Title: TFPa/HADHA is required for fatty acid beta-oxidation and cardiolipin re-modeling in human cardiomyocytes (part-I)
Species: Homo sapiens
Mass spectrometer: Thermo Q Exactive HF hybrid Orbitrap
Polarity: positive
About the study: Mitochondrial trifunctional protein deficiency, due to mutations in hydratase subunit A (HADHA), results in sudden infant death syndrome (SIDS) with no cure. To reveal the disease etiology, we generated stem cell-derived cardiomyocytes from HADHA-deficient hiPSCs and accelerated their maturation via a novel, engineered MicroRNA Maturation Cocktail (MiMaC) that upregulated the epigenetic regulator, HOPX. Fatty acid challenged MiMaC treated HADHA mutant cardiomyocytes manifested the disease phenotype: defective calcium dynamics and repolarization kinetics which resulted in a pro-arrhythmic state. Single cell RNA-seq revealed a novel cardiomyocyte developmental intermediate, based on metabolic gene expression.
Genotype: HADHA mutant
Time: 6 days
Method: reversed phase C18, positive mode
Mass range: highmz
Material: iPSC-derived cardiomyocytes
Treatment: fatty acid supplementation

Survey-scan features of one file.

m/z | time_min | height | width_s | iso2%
1618.0555 | 4.47 | 3.3e4 | 5 | -
1659.0408 | 4.47 | 3.3e4 | 5 | -
1640.0547 | 4.47 | 5.4e4 | 3 | -
1251.2755 | 4.47 | 4.7e4 | 2 | -
1644.0490 | 4.47 | 3.3e4 | 4 | -
1669.0631 | 4.47 | 3.3e4 | 1 | -
1222.2977 | 4.48 | 4.4e4 | 2 | -
1586.1223 | 4.48 | 2.9e5 | 2 | 48
1537.1090 | 4.48 | 2.1e5 | 3 | -
1609.1100 | 4.48 | 1.7e5 | 2 | -
1663.0848 | 4.48 | 7.9e4 | 3 | -
1623.0664 | 4.48 | 7.1e4 | 3 | -
1685.0686 | 4.48 | 6.7e4 | 3 | -
1205.8272 | 4.48 | 5.6e4 | 2 | -
1539.1090 | 4.48 | 5.4e4 | 3 | -
1564.1296 | 4.48 | 5.2e4 | 3 | -
1511.0905 | 4.48 | 5.1e4 | 2 | -
1642.0527 | 4.48 | 5.0e4 | 3 | -
1661.0607 | 4.48 | 4.9e4 | 3 | -
1243.7988 | 4.48 | 4.8e4 | 3 | -
1688.0717 | 4.48 | 4.7e4 | 2 | -
1709.0537 | 4.48 | 4.5e4 | 2 | -
1252.2825 | 4.48 | 4.2e4 | 3 | -
1733.9766 | 4.48 | 3.9e4 | 3 | -
1278.7639 | 4.48 | 3.9e4 | 3 | -
1281.7608 | 4.48 | 3.8e4 | 3 | -
1286.2799 | 4.48 | 3.6e4 | 2 | -
1701.0045 | 4.48 | 3.6e4 | 2 | -
1235.8059 | 4.48 | 3.6e4 | 2 | -
1743.0037 | 4.48 | 3.6e4 | 3 | -
1239.7762 | 4.48 | 3.5e4 | 3 | -
1719.9992 | 4.48 | 3.5e4 | 3 | -
1735.9730 | 4.48 | 3.4e4 | 4 | -
1759.9872 | 4.48 | 3.4e4 | 3 | 104
1221.2926 | 4.48 | 3.4e4 | 2 | -
1681.0273 | 4.48 | 3.3e4 | 3 | -
1263.7816 | 4.48 | 3.3e4 | 2 | -
1726.0158 | 4.48 | 3.9e4 | 2 | -
1616.0449 | 4.48 | 3.6e4 | 4 | -
1604.0980 | 4.49 | 3.7e4 | 4 | -
1612.1305 | 4.49 | 3.6e4 | 2 | -
1668.0617 | 4.49 | 3.4e4 | 3 | -
1601.0811 | 4.49 | 9.6e4 | 3 | -
1624.0712 | 4.49 | 7.4e4 | 3 | -
1649.0866 | 4.49 | 5.3e4 | 4 | 50
1580.1011 | 4.49 | 4.5e4 | 2 | -
1795.9472 | 4.49 | 4.0e4 | 2 | -
1518.0428 | 4.49 | 3.5e4 | 2 | -
1572.0390 | 4.49 | 3.3e4 | 4 | -
1551.0618 | 4.50 | 8.6e4 | 2 | -
1627.0979 | 4.50 | 5.5e4 | 3 | -
1678.0227 | 4.50 | 3.3e4 | 4 | -
1573.0439 | 4.50 | 7.6e4 | 2 | -
1600.0690 | 4.50 | 6.1e4 | 5 | -
1527.0623 | 4.50 | 4.9e4 | 3 | 99
1549.0443 | 4.51 | 5.9e4 | 4 | -
1612.1427 | 4.55 | 5.3e4 | 2 | 26
1588.1386 | 4.55 | 6.8e4 | 3 | -
1283.6762 | 4.55 | 4.1e4 | 2 | -
1715.1130 | 4.55 | 3.6e4 | 2 | 42
1610.1220 | 4.55 | 3.5e4 | 2 | -
1225.7191 | 4.55 | 2.4e5 | 3 | 26
1692.1113 | 4.56 | 3.3e4 | 2 | -
1219.7032 | 4.56 | 3.8e4 | 3 | 28
1728.0609 | 4.57 | 4.7e4 | 2 | -
1627.0744 | 4.58 | 4.2e4 | 2 | -
1691.0903 | 4.58 | 3.9e4 | 1 | -
1625.0834 | 4.58 | 8.0e4 | 2 | -
1729.0649 | 4.58 | 5.5e4 | 2 | 31
1251.7575 | 4.58 | 3.1e5 | 2 | 26
1601.0785 | 4.58 | 2.3e5 | 2 | 101
1684.0979 | 4.58 | 9.3e4 | 2 | 52
1706.0791 | 4.58 | 7.9e4 | 2 | 58
1673.9927 | 4.58 | 4.5e4 | 1 | 103
1660.0493 | 4.58 | 3.6e4 | 2 | -
1579.0967 | 4.58 | 3.6e5 | 2 | 61
1557.1163 | 4.58 | 2.4e5 | 2 | 51
1229.7731 | 4.58 | 7.5e4 | 2 | -
1556.1029 | 4.58 | 5.4e4 | 2 | -
1668.0839 | 4.58 | 4.3e4 | 1 | -
1614.0233 | 4.58 | 3.9e4 | 1 | -
1616.0371 | 4.59 | 3.4e5 | 1 | 55
1551.0973 | 4.59 | 3.1e5 | 2 | -
1569.0527 | 4.59 | 1.0e5 | 1 | 75
1569.5575 | 4.59 | 8.6e4 | 1 | -
1610.0147 | 4.59 | 8.4e4 | 1 | 81
1588.0280 | 4.59 | 7.4e4 | 1 | -
1599.0569 | 4.59 | 7.4e4 | 2 | -
1978.2826 | 4.59 | 6.2e4 | 1 | 80
1558.5623 | 4.59 | 5.9e4 | 1 | -
1591.0486 | 4.59 | 5.4e4 | 1 | -
1621.0511 | 4.59 | 5.2e4 | 1 | -
1606.0267 | 4.59 | 5.0e4 | 1 | -
1949.8257 | 4.59 | 4.7e4 | 1 | -
1633.0160 | 4.59 | 4.6e4 | 1 | -
1599.5425 | 4.59 | 4.4e4 | 1 | -
1662.0967 | 4.59 | 4.3e4 | 2 | -
1958.8326 | 4.59 | 3.7e4 | 1 | -
1651.0119 | 4.59 | 3.6e4 | 1 | -
1951.8303 | 4.59 | 3.5e4 | 1 | -
1522.5795 | 4.59 | 2.2e5 | 2 | -
1549.0483 | 4.59 | 1.6e5 | 1 | -
1582.0256 | 4.59 | 1.1e5 | 1 | 88
1551.5621 | 4.59 | 8.8e4 | 1 | -
1920.8426 | 4.59 | 7.7e4 | 1 | -
1545.0645 | 4.59 | 7.2e4 | 2 | 108
1910.8473 | 4.59 | 6.4e4 | 1 | -
1561.5674 | 4.59 | 5.1e4 | 1 | -
1957.3145 | 4.59 | 4.4e4 | 1 | -
1580.5442 | 4.59 | 4.3e4 | 1 | -
1563.5647 | 4.59 | 4.2e4 | 1 | -
1583.5511 | 4.59 | 3.9e4 | 1 | -
1577.5456 | 4.59 | 3.5e4 | 2 | -
1527.0599 | 4.60 | 2.1e5 | 2 | 60
1511.5906 | 4.60 | 1.6e5 | 2 | -
1921.3437 | 4.60 | 8.0e4 | 1 | -
1567.1008 | 4.60 | 5.0e4 | 1 | -
1902.8520 | 4.60 | 4.7e4 | 1 | -
1906.8429 | 4.60 | 3.6e4 | 2 | -
1550.0938 | 4.60 | 2.9e5 | 3 | -
1516.0597 | 4.60 | 2.9e5 | 2 | 59
1553.0802 | 4.60 | 2.3e5 | 3 | 55
1504.5821 | 4.60 | 1.6e5 | 2 | -
1493.0774 | 4.60 | 1.2e5 | 1 | -
1899.8524 | 4.60 | 8.3e4 | 1 | -
1878.8522 | 4.60 | 8.1e4 | 1 | -
1509.5808 | 4.60 | 7.8e4 | 2 | -
1516.5817 | 4.60 | 7.4e4 | 1 | 94
1543.0610 | 4.60 | 7.3e4 | 2 | -
1514.5850 | 4.60 | 6.7e4 | 1 | -
1540.0358 | 4.60 | 6.0e4 | 2 | -
1614.1228 | 4.60 | 5.5e4 | 1 | -
1876.8605 | 4.60 | 5.1e4 | 2 | -
1530.5611 | 4.60 | 4.8e4 | 2 | -
1531.1105 | 4.61 | 3.2e5 | 6 | 52
1491.0928 | 4.61 | 3.0e5 | 5 | -
1826.3862 | 4.61 | 2.7e5 | 3 | -
1480.5838 | 4.61 | 1.8e5 | 5 | -
1501.5851 | 4.61 | 1.8e5 | 2 | 48
1489.5873 | 4.61 | 1.6e5 | 4 | 102
1928.8250 | 4.61 | 1.5e5 | 5 | -
1851.8789 | 4.61 | 1.5e5 | 2 | -
1841.8840 | 4.61 | 1.3e5 | 2 | -
1499.0817 | 4.61 | 1.1e5 | 2 | -
1451.0794 | 4.61 | 1.1e5 | 3 | -
1527.5627 | 4.61 | 1.1e5 | 1 | -
1880.3566 | 4.61 | 9.9e4 | 2 | -
1837.8723 | 4.61 | 9.5e4 | 4 | -
1867.8651 | 4.61 | 9.2e4 | 5 | -
1861.8599 | 4.61 | 9.2e4 | 2 | -
1511.0570 | 4.61 | 9.1e4 | 1 | -
1870.8593 | 4.61 | 9.0e4 | 2 | 97
1886.8547 | 4.61 | 8.3e4 | 1 | -
1848.3685 | 4.61 | 7.8e4 | 2 | -
1493.5740 | 4.61 | 6.9e4 | 2 | -
1872.3604 | 4.61 | 6.9e4 | 1 | -
1850.3593 | 4.61 | 6.1e4 | 1 | -
1884.8414 | 4.61 | 6.0e4 | 2 | -
1892.8524 | 4.61 | 4.9e4 | 4 | -
1472.1078 | 4.61 | 2.5e5 | 4 | -
1425.1165 | 4.61 | 2.1e5 | 3 | -
1461.5978 | 4.61 | 1.3e5 | 3 | -
1421.1039 | 4.61 | 1.2e5 | 2 | -
1948.8074 | 4.61 | 9.9e4 | 3 | -
1804.3975 | 4.62 | 2.5e5 | 2 | -
1815.3889 | 4.62 | 2.1e5 | 3 | -
1407.4056 | 4.62 | 1.8e5 | 3 | -
1478.5932 | 4.62 | 1.8e5 | 5 | -
1540.1171 | 4.62 | 1.8e5 | 7 | -
1929.1593 | 4.62 | 1.7e5 | 2 | -
1840.3755 | 4.62 | 1.5e5 | 3 | 79
1469.5933 | 4.62 | 1.3e5 | 5 | -
1843.8741 | 4.62 | 1.3e5 | 3 | -
1812.8868 | 4.62 | 1.2e5 | 3 | -
1869.3659 | 4.62 | 1.0e5 | 2 | -
1446.5935 | 4.62 | 1.0e5 | 2 | -
1429.4636 | 4.62 | 8.3e4 | 3 | -
1439.6063 | 4.62 | 7.6e4 | 3 | -
1407.3075 | 4.63 | 3.5e5 | 3 | -
1497.1232 | 4.63 | 3.2e5 | 4 | -
1768.4179 | 4.63 | 3.2e5 | 3 | -
1456.6169 | 4.63 | 3.0e5 | 3 | -
1446.1009 | 4.63 | 2.4e5 | 3 | -
1898.1781 | 4.63 | 2.4e5 | 2 | -
1757.4237 | 4.63 | 2.0e5 | 2 | -
1662.9770 | 4.63 | 1.9e5 | 2 | -
1590.1341 | 4.63 | 1.8e5 | 4 | -
1793.3901 | 4.63 | 1.8e5 | 2 | -
1682.9669 | 4.63 | 1.7e5 | 2 | -
1840.8831 | 4.63 | 1.7e5 | 4 | -
1474.0893 | 4.63 | 1.6e5 | 5 | -
1834.8786 | 4.63 | 1.5e5 | 3 | -
1821.3758 | 4.63 | 1.5e5 | 3 | -
1829.8846 | 4.63 | 1.5e5 | 5 | -
1405.1412 | 4.63 | 1.2e5 | 2 | -
1830.3853 | 4.63 | 6.1e4 | 3 | -
1425.6184 | 4.64 | 3.6e5 | 3 | -
1462.6042 | 4.64 | 2.8e5 | 3 | -
1441.6075 | 4.64 | 2.6e5 | 3 | -
1833.3809 | 4.64 | 2.5e5 | 2 | 54
1663.3180 | 4.64 | 2.3e5 | 3 | -
1916.8325 | 4.64 | 2.3e5 | 2 | -
1492.0951 | 4.64 | 1.9e5 | 4 | -
1845.8839 | 4.64 | 1.8e5 | 2 | 60
1776.4010 | 4.64 | 1.8e5 | 2 | -
1820.8779 | 4.64 | 1.7e5 | 3 | 86
1451.6004 | 4.64 | 1.6e5 | 3 | -
1496.1032 | 4.64 | 1.6e5 | 5 | -
1468.6111 | 4.64 | 1.5e5 | 4 | -
1784.3974 | 4.64 | 1.3e5 | 2 | -
1437.6146 | 4.64 | 1.3e5 | 3 | -
1502.5792 | 4.64 | 1.2e5 | 2 | -
1935.1481 | 4.64 | 1.2e5 | 3 | -
1825.8809 | 4.64 | 1.1e5 | 3 | -
1914.8360 | 4.64 | 8.9e4 | 5 | -
1870.3884 | 4.65 | 2.2e5 | 2 | -
1896.8495 | 4.65 | 1.8e5 | 3 | -
1859.8940 | 4.65 | 1.6e5 | 3 | -
1866.8696 | 4.65 | 1.4e5 | 4 | -
1849.3950 | 4.65 | 1.3e5 | 3 | -
1844.3718 | 4.65 | 1.1e5 | 4 | -
1803.8932 | 4.65 | 9.8e4 | 3 | -
1956.8361 | 4.65 | 8.0e4 | 4 | -
1470.0996 | 4.65 | 2.7e5 | 5 | -
1518.6058 | 4.65 | 2.7e5 | 3 | -
1483.5954 | 4.65 | 2.4e5 | 4 | 81
1612.1099 | 4.65 | 2.2e5 | 9 | -
1869.8837 | 4.65 | 2.1e5 | 4 | -
1507.6106 | 4.65 | 2.0e5 | 3 | -
1494.1087 | 4.65 | 1.7e5 | 3 | -
1515.5933 | 4.65 | 1.5e5 | 3 | -
1526.0971 | 4.65 | 1.4e5 | 5 | -
1494.5953 | 4.65 | 1.2e5 | 4 | 79
1926.8310 | 4.65 | 1.1e5 | 5 | -
1508.6029 | 4.65 | 1.1e5 | 2 | -
1499.5842 | 4.65 | 1.0e5 | 2 | -
1428.7896 | 4.65 | 9.3e4 | 3 | -
1839.8862 | 4.65 | 8.1e4 | 3 | -
1903.8581 | 4.65 | 7.5e4 | 3 | -
1957.8074 | 4.65 | 7.2e4 | 5 | -
1536.0849 | 4.66 | 3.3e5 | 4 | -
1548.0928 | 4.66 | 2.3e5 | 2 | -
1545.0798 | 4.66 | 1.5e5 | 2 | -
1541.0470 | 4.66 | 1.4e5 | 2 | -
1548.5790 | 4.66 | 1.2e5 | 3 | -
1574.0667 | 4.66 | 1.2e5 | 2 | 108
1531.6038 | 4.66 | 1.1e5 | 3 | -
1844.8817 | 4.66 | 1.1e5 | 5 | -
1545.5877 | 4.66 | 1.1e5 | 3 | -
1530.0739 | 4.66 | 1.0e5 | 9 | -
1604.0748 | 4.66 | 9.3e4 | 5 | 71
1534.5757 | 4.66 | 8.5e4 | 2 | -
1900.8622 | 4.66 | 8.4e4 | 2 | -
1560.5797 | 4.66 | 8.1e4 | 2 | -
1512.5793 | 4.66 | 8.0e4 | 2 | -
1482.5956 | 4.66 | 7.9e4 | 5 | -
1975.8148 | 4.66 | 7.3e4 | 2 | -
1637.0985 | 4.66 | 7.2e4 | 3 | -
1566.5778 | 4.66 | 7.1e4 | 1 | -
1536.5826 | 4.66 | 6.0e4 | 2 | -
1522.5829 | 4.66 | 5.9e4 | 2 | -
1884.8670 | 4.66 | 5.6e4 | 3 | -
1942.8476 | 4.66 | 3.8e4 | 3 | -
1577.0604 | 4.67 | 1.3e5 | 7 | -
1882.8746 | 4.67 | 5.7e4 | 4 | -
1907.8611 | 4.67 | 4.9e4 | 3 | -
1921.8652 | 4.67 | 4.6e4 | 2 | -
1555.5704 | 4.67 | 4.0e4 | 1 | -
1511.0620 | 4.67 | 2.1e5 | 4 | -
1560.0919 | 4.67 | 2.1e5 | 3 | -
1521.0984 | 4.67 | 1.9e5 | 4 | -
1533.1234 | 4.67 | 1.6e5 | 2 | -
1571.1006 | 4.67 | 1.0e5 | 4 | -
1626.0769 | 4.67 | 1.0e5 | 7 | -
1648.0743 | 4.67 | 7.9e4 | 7 | -
1550.5799 | 4.67 | 6.3e4 | 1 | -
1873.8735 | 4.67 | 5.9e4 | 3 | -
1620.0402 | 4.67 | 5.9e4 | 1 | -
1646.0406 | 4.67 | 5.7e4 | 2 | -
1561.5737 | 4.67 | 5.6e4 | 4 | -
1656.0484 | 4.67 | 5.6e4 | 3 | -
1509.5871 | 4.67 | 5.5e4 | 2 | -
1572.5743 | 4.67 | 5.3e4 | 3 | -
1630.0417 | 4.67 | 5.3e4 | 1 | -
1575.5735 | 4.67 | 5.3e4 | 3 | -
1602.5606 | 4.67 | 5.0e4 | 4 | -
1952.8493 | 4.67 | 4.9e4 | 2 | -
1927.8507 | 4.67 | 4.8e4 | 3 | -
1948.8688 | 4.67 | 4.8e4 | 2 | -
1668.0215 | 4.67 | 4.6e4 | 1 | -
1538.5731 | 4.67 | 4.5e4 | 2 | -
1893.8713 | 4.67 | 4.5e4 | 3 | -
1918.8650 | 4.67 | 4.5e4 | 1 | -
1578.5589 | 4.67 | 4.5e4 | 3 | -
1263.7548 | 4.67 | 4.3e4 | 1 | -
1525.5789 | 4.67 | 4.3e4 | 4 | -
1225.2806 | 4.67 | 4.3e4 | 3 | -
1968.8239 | 4.67 | 4.3e4 | 1 | -
1587.5644 | 4.67 | 4.1e4 | 4 | -
1585.5680 | 4.67 | 4.0e4 | 1 | -
1613.5586 | 4.67 | 3.9e4 | 3 | -
1644.0117 | 4.67 | 3.8e4 | 1 | -
1989.8345 | 4.67 | 3.6e4 | 1 | -
1607.5514 | 4.67 | 3.3e4 | 5 | -
1431.0888 | 4.68 | 3.0e5 | 2 | -
1634.0830 | 4.68 | 9.0e4 | 10 | -
1679.0244 | 4.68 | 4.8e4 | 6 | -
1931.8563 | 4.68 | 4.2e4 | 3 | -
1934.8597 | 4.68 | 4.1e4 | 4 | -
1886.8772 | 4.68 | 4.0e4 | 2 | -
1590.0339 | 4.69 | 9.7e4 | 4 | -
1612.0024 | 4.69 | 6.1e4 | 1 | -
1614.0258 | 4.69 | 5.9e4 | 2 | -
1580.0810 | 4.69 | 5.1e4 | 1 | -
1573.5671 | 4.69 | 4.3e4 | 2 | -
1940.8449 | 4.69 | 3.7e4 | 3 | -
1682.0513 | 4.69 | 3.7e4 | 3 | -
1619.5455 | 4.69 | 3.6e4 | 3 | -
1484.0671 | 4.69 | 3.4e5 | 2 | -
1562.1201 | 4.69 | 3.3e5 | 5 | -
1534.0826 | 4.69 | 3.0e5 | 5 | -
1613.1150 | 4.69 | 1.8e5 | 9 | -
1492.0275 | 4.69 | 1.7e5 | 3 | 49
1547.1095 | 4.69 | 1.2e5 | 5 | -
1295.7840 | 4.69 | 1.2e5 | 3 | 38
1584.0971 | 4.69 | 1.2e5 | 4 | -
1487.0631 | 4.69 | 1.1e5 | 2 | -
1611.0330 | 4.69 | 9.6e4 | 2 | -
1552.0585 | 4.69 | 9.2e4 | 4 | -
1652.0682 | 4.69 | 8.3e4 | 1 | -
1515.0206 | 4.69 | 7.1e4 | 1 | -
1526.0313 | 4.69 | 6.1e4 | 2 | -
1645.0226 | 4.69 | 5.6e4 | 1 | -
1655.0423 | 4.69 | 5.1e4 | 3 | -
1684.0707 | 4.69 | 4.9e4 | 3 | -
1566.1398 | 4.69 | 4.8e4 | 1 | -
1593.5500 | 4.69 | 4.3e4 | 4 | -
1958.8392 | 4.69 | 4.0e4 | 2 | -
1552.5713 | 4.69 | 4.0e4 | 2 | -
1949.8373 | 4.69 | 3.6e4 | 3 | -
1983.8487 | 4.69 | 3.3e4 | 3 | -
1689.0939 | 4.69 | 6.1e4 | 4 | -
1697.0379 | 4.69 | 4.6e4 | 2 | -
1573.1207 | 4.70 | 5.0e4 | 2 | -
1563.5713 | 4.70 | 4.5e4 | 3 | -
1662.5527 | 4.70 | 4.2e4 | 4 | -
1589.5578 | 4.70 | 4.1e4 | 3 | -
1510.0751 | 4.70 | 2.2e5 | 2 | -
1588.1253 | 4.70 | 1.5e5 | 4 | -
1665.0963 | 4.70 | 1.2e5 | 3 | 60
1503.0616 | 4.70 | 9.6e4 | 3 | -
1551.0549 | 4.70 | 9.2e4 | 4 | -
1687.0756 | 4.70 | 9.1e4 | 4 | -
1525.0457 | 4.70 | 7.5e4 | 3 | -
1518.0661 | 4.70 | 7.1e4 | 3 | -
1681.0513 | 4.70 | 5.3e4 | 4 | -
1536.5651 | 4.70 | 5.3e4 | 2 | -
1714.0858 | 4.70 | 4.3e4 | 3 | -
1666.5531 | 4.70 | 3.9e4 | 3 | -
1676.0667 | 4.70 | 3.9e4 | 1 | -
1211.7773 | 4.70 | 3.7e4 | 2 | -
1529.0793 | 4.71 | 1.0e5 | 4 | -
1273.8039 | 4.71 | 8.7e4 | 3 | -
1233.7840 | 4.71 | 4.2e4 | 5 | -
1954.8425 | 4.71 | 4.1e4 | 2 | -
1639.5519 | 4.71 | 3.7e4 | 5 | -
1208.2985 | 4.71 | 3.6e4 | 2 | -
1641.0859 | 4.71 | 7.3e4 | 4 | -
1670.1215 | 4.71 | 6.3e4 | 2 | -
1646.0140 | 4.71 | 4.5e4 | 2 | -
1625.5546 | 4.71 | 3.8e4 | 3 | -
1978.8558 | 4.71 | 3.6e4 | 2 | -
1993.8452 | 4.71 | 3.4e4 | 2 | -
1496.1082 | 4.72 | 3.5e5 | 2 | -
1565.0505 | 4.72 | 3.2e5 | 2 | 44
1587.0410 | 4.72 | 2.9e5 | 2 | 45
1483.1139 | 4.72 | 2.4e5 | 2 | -
1643.1185 | 4.72 | 1.7e5 | 2 | 59
1546.1146 | 4.72 | 1.5e5 | 3 | -
1508.1065 | 4.72 | 1.3e5 | 3 | -
1819.0891 | 4.72 | 1.2e5 | 3 | -
1662.0849 | 4.72 | 1.1e5 | 5 | -
1631.0407 | 4.72 | 9.7e4 | 4 | -
1688.0975 | 4.72 | 9.5e4 | 3 | -
1620.1060 | 4.72 | 8.4e4 | 2 | -
1840.0739 | 4.72 | 8.3e4 | 3 | -
1693.1150 | 4.72 | 8.0e4 | 3 | -
1446.0583 | 4.72 | 7.8e4 | 3 | -
1791.1478 | 4.72 | 7.6e4 | 2 | 74
1799.1199 | 4.72 | 7.2e4 | 3 | -
1685.0825 | 4.72 | 6.9e4 | 4 | -
1637.5611 | 4.72 | 6.6e4 | 2 | -
1550.0950 | 4.72 | 6.5e4 | 4 | -
1624.5725 | 4.72 | 6.2e4 | 3 | -
1601.5614 | 4.72 | 5.7e4 | 4 | -
1581.0176 | 4.72 | 5.6e4 | 3 | -
1558.1133 | 4.72 | 5.3e4 | 3 | -
1822.1121 | 4.72 | 5.1e4 | 2 | -
1256.7822 | 4.72 | 4.8e4 | 3 | -
1713.0765 | 4.72 | 4.7e4 | 3 | -
